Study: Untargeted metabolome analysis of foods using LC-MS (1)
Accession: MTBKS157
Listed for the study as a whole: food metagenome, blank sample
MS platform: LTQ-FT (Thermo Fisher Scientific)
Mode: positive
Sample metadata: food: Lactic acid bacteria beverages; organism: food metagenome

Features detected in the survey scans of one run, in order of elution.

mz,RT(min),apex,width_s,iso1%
1088.528,47.59,4.4e4,20,-
1117.836,47.59,4.1e4,35,123
949.189,47.59,3.4e4,11,-
1271.930,47.59,3.3e4,13,-
1106.864,47.59,3.1e4,26,-
828.956,47.59,2.9e4,13,80
591.312,47.59,2.8e4,13,78
1265.497,47.59,2.6e4,7,-
1265.836,47.59,2.0e4,11,-
563.537,47.59,1.5e4,22,-
565.603,47.59,1.5e4,84,-
1175.109,47.62,7.1e4,18,-
690.516,47.62,6.4e4,13,-
613.795,47.62,6.1e4,15,-
552.417,47.62,4.2e4,13,-
940.487,47.62,4.1e4,25,-
1271.594,47.62,3.8e4,15,-
1118.587,47.62,3.8e4,32,-
950.192,47.62,3.6e4,15,-
863.467,47.62,2.9e4,13,80
947.004,47.62,2.5e4,9,-
539.589,47.62,2.2e4,18,-
1088.863,47.62,2.0e4,17,-
963.529,47.62,1.9e4,104,-
450.503,47.62,1.5e4,56,-
1015.030,47.66,4.9e4,23,-
940.889,47.66,4.8e4,22,-
789.169,47.66,3.8e4,11,-
922.524,47.66,2.2e4,17,105
980.273,47.66,2.1e4,26,-
1089.029,47.66,2.0e4,22,-
1175.081,47.66,1.7e4,15,-
980.074,47.69,3.7e4,24,-
1105.329,47.69,2.8e4,19,-
1088.972,47.69,2.8e4,16,-
424.939,47.69,2.3e4,35,-
989.517,47.72,2.5e4,27,-
1164.554,47.72,1.6e4,26,-
872.470,47.75,5.5e4,15,117
900.482,47.75,4.0e4,22,-
576.307,47.75,3.4e4,17,71
578.808,47.78,3.4e4,17,-
650.852,47.78,2.8e4,13,-
502.191,47.78,1.5e4,9,-
1118.085,47.81,5.8e4,34,-
690.506,47.81,3.9e4,34,-
613.785,47.81,3.7e4,13,-
1156.610,47.81,2.9e4,17,62
1105.072,47.81,2.7e4,21,-
552.409,47.81,2.6e4,35,-
863.919,47.81,2.5e4,11,85
424.931,47.81,2.0e4,35,-
394.577,47.81,1.8e4,13,-
1004.055,47.84,5.4e4,11,71
1104.825,47.84,3.3e4,30,-
1088.725,47.84,1.5e4,11,-
1003.804,47.87,3.4e4,11,78
1193.221,47.87,2.1e4,13,185
972.508,47.87,2.0e4,11,-
1123.332,47.87,1.8e4,21,129
947.501,47.87,1.5e4,15,-
710.870,47.91,4.6e4,13,90
607.827,47.94,4.1e4,11,53
935.478,47.94,1.8e4,15,-
1088.624,47.94,1.5e4,22,-
629.337,47.97,5.9e4,11,53
690.530,47.97,4.2e4,13,-
613.806,47.97,4.0e4,13,-
1214.650,47.97,2.5e4,13,71
394.594,47.97,2.2e4,10,-
424.947,47.97,2.1e4,10,-
947.005,47.97,2.0e4,13,-
935.732,47.97,1.8e4,22,-
983.550,47.97,1.5e4,15,-
1284.054,48.00,2.6e4,15,-
1284.389,48.00,2.4e4,18,-
591.342,48.00,2.4e4,24,-
770.832,48.00,1.8e4,11,-
613.788,48.03,3.6e4,24,-
771.034,48.03,1.8e4,11,-
539.597,48.03,1.6e4,21,-
999.262,48.03,1.6e4,13,-
789.148,48.06,3.2e4,39,-
1380.970,48.06,2.4e4,35,-
394.589,48.06,2.3e4,34,-
1128.252,48.06,1.9e4,13,-
1017.708,48.06,1.5e4,20,-
1289.428,48.09,2.9e4,15,-
591.676,48.09,2.0e4,28,-
920.678,48.09,1.9e4,18,-
502.195,48.09,1.8e4,14,-
1104.795,48.09,1.6e4,9,-
552.400,48.12,2.6e4,21,-
651.323,48.12,2.1e4,9,60
852.252,48.12,1.5e4,34,-
750.384,48.15,3.9e4,16,121
851.650,48.15,3.8e4,32,-
1042.305,48.15,3.4e4,15,77
931.481,48.15,1.8e4,9,-
852.050,48.18,2.7e4,42,-
